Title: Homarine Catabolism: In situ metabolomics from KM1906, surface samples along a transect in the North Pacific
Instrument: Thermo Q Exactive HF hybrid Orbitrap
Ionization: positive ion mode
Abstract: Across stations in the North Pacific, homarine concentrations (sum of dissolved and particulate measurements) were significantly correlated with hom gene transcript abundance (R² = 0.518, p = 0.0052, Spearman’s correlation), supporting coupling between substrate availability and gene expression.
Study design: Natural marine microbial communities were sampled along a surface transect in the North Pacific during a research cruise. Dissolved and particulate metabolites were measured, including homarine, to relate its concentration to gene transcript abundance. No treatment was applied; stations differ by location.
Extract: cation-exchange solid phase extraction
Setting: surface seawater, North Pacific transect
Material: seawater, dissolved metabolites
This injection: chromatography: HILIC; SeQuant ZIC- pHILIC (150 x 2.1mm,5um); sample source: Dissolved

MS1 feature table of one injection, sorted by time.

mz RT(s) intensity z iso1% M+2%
84.045 4 7.3e4 - - -
91.042 4 5.9e4 - - -
111.056 6 6.9e4 - - -
140.143 6 4.4e4 - - -
73.040 6 4.1e4 - - -
158.094 7 7.7e4 - - -
68.050 7 7.1e4 - - -
112.112 7 6.4e4 - - -
156.102 7 3.9e4 - - -
156.991 7 2.9e4 - - -
110.060 8 5.8e4 - - -
101.108 8 2.9e4 - - -
367.094 9 6.0e4 - - -
312.230 9 5.5e4 - - -
191.111 9 2.4e4 - - -
108.045 9 2.3e4 - - -
93.022 10 8.5e4 - - -
285.200 10 7.2e4 - - -
408.146 10 5.1e4 - - -
152.128 10 3.3e4 - - -
127.112 10 2.6e4 - - -
93.070 10 2.2e4 - - -
363.088 11 8.6e4 - - -
304.248 11 3.7e4 - - -
87.056 11 3.6e4 - - -
388.212 11 3.5e4 - - -
324.217 11 3.3e4 - - -
536.166 11 3.3e4 - - -
382.130 11 2.7e4 - - -
428.276 11 2.7e4 - - -
188.128 11 1.7e4 - - -
358.201 12 6.3e4 - - -
82.066 12 2.3e4 - - -
136.076 13 4.2e4 - - -
84.058 13 2.1e4 - - -
399.395 13 1.5e4 - - -
107.071 14 4.3e4 - - -
195.088 14 4.3e4 - - -
329.280 14 3.8e4 - - -
139.112 14 3.2e4 - - -
251.223 14 2.8e4 - - -
179.064 14 2.8e4 - - -
437.346 14 2.1e4 - - -
171.102 14 2.0e4 - - -
95.019 15 3.6e4 - - -
150.091 15 2.8e4 - - -
319.055 15 2.5e4 - - -
186.953 15 2.5e4 - - -
172.097 15 2.4e4 - - -
394.352 15 1.8e4 - - -
377.244 15 1.8e4 - - -
226.211 15 1.6e4 - - -
208.170 17 2.7e4 - - -
149.014 17 1.9e4 - - -
65.027 17 1.9e4 - - -
249.185 17 1.9e4 - - -
342.108 18 6.5e4 - - -
105.045 18 4.1e4 - - -
286.213 18 3.6e4 - - -
166.050 18 2.0e4 - - -
130.065 18 6.9e4 - - -
136.112 18 4.5e4 - - -
358.234 18 3.1e4 - - -
227.537 18 2.6e4 - - -
178.986 18 2.4e4 - - -
156.102 19 2.0e4 - - -
144.077 19 1.7e4 - - -
202.144 19 1.6e4 - - -
158.096 20 2.5e4 - - -
97.992 20 2.2e4 - - -
382.083 20 2.1e4 - - -
302.305 20 2.0e4 - - -
239.128 22 1.8e4 - - -
251.985 22 1.5e4 - - -
126.075 22 2.2e4 - - -
187.126 22 1.8e4 - - -
113.071 22 1.8e4 - - -
184.038 23 3.7e4 - - -
552.871 23 2.2e4 - - -
709.515 23 2.1e4 - - -
151.097 23 1.7e4 - - -
218.211 23 1.7e4 - - -
257.070 23 1.6e4 - - -
239.149 23 1.5e4 - - -
456.883 25 1.6e4 - - -
493.328 26 2.1e4 - - -
497.970 26 1.7e4 - - -
278.211 26 1.5e4 - - -
343.295 27 5.1e4 - - -
141.983 27 2.2e4 - - -
170.154 27 1.7e4 - - -
243.055 28 3.9e4 - - -
287.121 28 2.2e4 - - -
100.040 28 1.7e4 - - -
139.050 28 1.6e4 - - -
196.080 29 2.5e4 - - -
377.244 29 1.8e4 - - -
182.022 29 1.5e4 - - -
436.342 31 5.7e4 - - -
117.111 31 4.3e4 - - -
310.061 31 1.5e4 - - -
382.082 32 1.9e4 - - -
107.061 34 4.4e4 - - -
384.359 34 3.6e4 - - -
116.053 34 2.5e4 - - -
261.143 34 2.2e4 - - -
126.066 34 1.9e4 - - -
318.300 34 1.8e4 - - -
78.956 34 1.8e4 - - -
96.056 35 5.1e4 - - -
144.081 35 3.5e4 - - -
120.056 35 3.2e4 - - -
110.072 35 3.2e4 - - -
318.028 35 3.2e4 - - -
106.066 35 2.9e4 - - -
111.067 35 2.6e4 - - -
137.057 35 2.3e4 - - -
262.238 35 2.0e4 - - -
213.064 35 1.9e4 - - -
432.238 35 1.8e4 - - -
188.128 35 1.6e4 - - -
211.169 35 1.6e4 - - -
288.113 35 6.0e4 - - -
84.045 35 1.9e4 - - -
325.081 35 1.9e4 - - -
164.107 35 1.7e4 - - -
306.181 35 1.6e4 - - -
149.014 35 1.5e4 - - -
96.045 36 5.7e4 - - -
69.045 36 4.4e4 - - -
255.075 36 3.5e4 - - -
134.097 36 2.6e4 - - -
70.041 36 2.2e4 - - -
123.056 36 2.2e4 - - -
113.046 36 1.9e4 - - -
142.004 36 1.7e4 - - -
151.087 36 1.6e4 - - -
478.865 37 2.7e4 - - -
84.056 37 2.6e4 - - -
199.144 37 2.2e4 - - -
166.975 37 1.9e4 - - -
146.980 38 7.1e4 - - -
163.123 38 3.8e4 - - -
158.097 38 3.6e4 - - -
212.033 38 3.4e4 - - -
256.059 38 3.0e4 - - -
270.038 38 2.6e4 - - -
105.034 38 1.9e4 - - -
610.184 38 1.6e4 - - -
314.148 39 2.6e4 - - -
256.166 39 2.5e4 - - -
72.045 39 1.7e4 - - -
60.058 39 1.7e4 - - -
135.117 39 1.6e4 - - -
138.055 39 1.6e4 - - -
482.406 39 1.5e4 - - -
334.944 40 1.7e4 - - -
170.118 40 1.6e4 - - -
159.091 40 1.6e4 - - -
220.170 40 1.5e4 - - -
213.114 41 1.6e4 - - -
227.527 42 1.9e4 - - -
239.149 42 1.6e4 - - -
140.011 44 1.8e4 - - -
180.102 44 1.8e4 - - -
213.160 45 1.7e4 - - -
124.039 45 1.6e4 - - -
225.134 46 2.3e4 - - -
219.047 46 1.9e4 - - -
104.037 46 1.8e4 - - -
371.327 47 2.2e4 - - -
124.076 47 1.8e4 - - -
187.126 47 2.2e4 - - -
82.066 47 1.8e4 - - -
193.134 48 2.6e4 - - -
125.082 48 2.2e4 - - -
384.146 48 2.0e4 - - -
121.101 48 1.7e4 - - -
258.279 48 1.6e4 - - -
371.364 48 1.5e4 - - -
420.332 49 1.9e4 - - -
138.091 49 1.5e4 - - -
533.280 51 1.5e4 - - -
382.877 52 2.0e4 - - -
552.871 52 2.0e4 - - -
230.175 52 1.5e4 - - -
111.117 52 1.5e4 - - -
243.207 53 2.1e4 - - -
72.045 53 1.9e4 - - -
154.086 53 1.6e4 - - -
340.348 53 1.6e4 - - -
183.030 54 2.4e4 - - -
142.086 54 1.7e4 - - -
149.014 54 1.7e4 - - -
251.985 54 1.6e4 - - -
188.027 54 1.5e4 - - -
287.121 55 1.8e4 - - -
208.181 55 1.6e4 - - -
246.243 57 1.8e4 - - -
334.311 57 1.7e4 - - -
